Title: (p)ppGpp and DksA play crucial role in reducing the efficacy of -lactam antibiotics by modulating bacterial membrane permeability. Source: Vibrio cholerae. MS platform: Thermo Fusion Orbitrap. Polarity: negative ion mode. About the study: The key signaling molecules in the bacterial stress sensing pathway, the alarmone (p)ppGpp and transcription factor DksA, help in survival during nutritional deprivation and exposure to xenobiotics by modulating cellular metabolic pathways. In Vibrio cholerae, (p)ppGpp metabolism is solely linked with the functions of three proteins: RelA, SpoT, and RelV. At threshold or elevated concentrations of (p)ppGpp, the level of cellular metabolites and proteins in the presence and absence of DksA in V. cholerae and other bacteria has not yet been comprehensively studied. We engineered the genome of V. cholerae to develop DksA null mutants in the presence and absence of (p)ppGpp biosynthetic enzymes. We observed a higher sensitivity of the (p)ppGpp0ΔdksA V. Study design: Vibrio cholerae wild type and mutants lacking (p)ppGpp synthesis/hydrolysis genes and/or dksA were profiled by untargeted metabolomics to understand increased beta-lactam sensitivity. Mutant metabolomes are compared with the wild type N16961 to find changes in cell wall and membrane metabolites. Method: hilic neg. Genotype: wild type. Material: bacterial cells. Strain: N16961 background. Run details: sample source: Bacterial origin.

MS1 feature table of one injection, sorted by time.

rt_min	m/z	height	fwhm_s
2.27	692.3778	1.6e4	12
2.27	98.9667	1.6e4	12
2.27	618.4453	1.5e4	12
2.27	702.3601	1.5e4	11
2.27	612.4535	1.4e4	14
2.27	544.5129	1.4e4	9
2.27	988.1087	1.3e4	11
2.27	121.9439	1.3e4	11
2.27	199.0015	1.2e4	9
2.27	155.9110	1.2e4	9
2.27	122.0076	1.2e4	7
2.27	146.9664	1.2e4	30
2.27	990.1065	1.2e4	9
2.27	185.1547	1.1e4	121
2.27	552.4977	1.1e4	11
2.27	470.5799	1.1e4	11
2.27	778.2902	1.0e4	9
2.27	766.3111	9.9e3	11
2.27	201.8020	9.8e3	21
2.27	462.5911	9.5e3	9
2.27	118.9268	9.5e3	12
2.27	674.4068	9.4e3	9
2.27	330.2037	9.3e3	12
2.27	245.0603	9.2e3	9
2.27	672.4096	9.1e3	9
2.27	524.5443	8.7e3	12
2.27	536.5237	8.6e3	9
2.27	600.4745	8.2e3	9
2.27	984.1148	8.1e3	9
2.27	673.4637	8.0e3	11
2.27	225.0260	8.0e3	7
2.27	488.5515	7.8e3	12
2.27	151.0399	7.2e3	101
2.27	113.0606	6.0e3	16
2.27	112.9991	5.0e3	25
2.30	197.9543	4.8e4	9
2.30	117.9285	4.2e4	14
2.30	284.8635	4.1e4	9
2.30	282.8664	4.1e4	9
2.30	179.9833	3.6e4	9
2.30	78.0348	3.5e4	7
2.30	221.9501	2.8e4	9
2.30	267.0389	2.7e4	7
2.30	112.9878	2.4e4	55
2.30	123.0216	2.3e4	9
2.30	186.0771	1.7e4	16
2.30	204.0278	1.7e4	9
2.30	190.0122	1.5e4	9
2.30	181.9804	1.4e4	9
2.30	286.8606	1.2e4	9
2.30	345.8197	1.0e4	7
2.30	184.9857	1.0e4	9
2.30	694.3755	8.3e3	9
2.30	292.0708	8.1e3	9
2.30	143.0349	7.9e3	32
2.30	343.8225	7.8e3	9
2.30	242.9212	7.7e3	7
2.30	164.0716	6.9e3	9
2.30	157.8625	6.0e3	12
2.30	213.1497	5.3e3	21
2.33	151.0611	5.0e4	16
2.33	297.1531	4.8e4	20
2.33	110.9756	4.3e4	7
2.33	155.0017	3.7e4	12
2.33	412.2189	3.7e4	11
2.33	80.9650	2.4e4	7
2.33	240.9241	2.4e4	9
2.33	114.9339	2.2e4	12
2.33	122.0411	1.3e4	7
2.33	746.5069	1.3e4	14
2.33	359.7160	1.0e4	28
2.33	190.8611	9.3e3	12
2.33	687.4799	7.1e3	14
2.33	212.0751	5.5e3	12
2.36	387.0908	2.8e4	9
2.36	259.8163	2.7e4	14
2.36	436.0015	2.0e4	32
2.36	509.9341	1.5e4	30
2.36	232.1191	1.4e4	23
2.36	219.8455	1.0e4	35
2.36	171.0429	8.7e3	11
2.36	148.0614	8.4e3	16
2.36	170.0238	8.3e3	16
2.36	221.8425	7.0e3	27
2.36	184.0615	6.7e3	7
2.36	225.1861	6.1e3	23
2.36	162.9398	5.8e3	9
2.36	361.7134	5.5e3	9
2.39	507.9371	1.9e4	32
2.39	583.8668	1.3e4	27
2.39	195.0874	1.2e4	14
2.39	300.8693	8.7e3	7
2.39	268.7933	6.5e3	12
2.42	239.9875	4.5e4	14
2.42	480.1123	4.3e4	14
2.42	155.8655	3.4e4	21
2.42	377.0840	1.9e4	12
2.42	271.0210	1.6e4	11
2.42	255.9354	1.4e4	12
2.42	213.1860	8.5e3	92
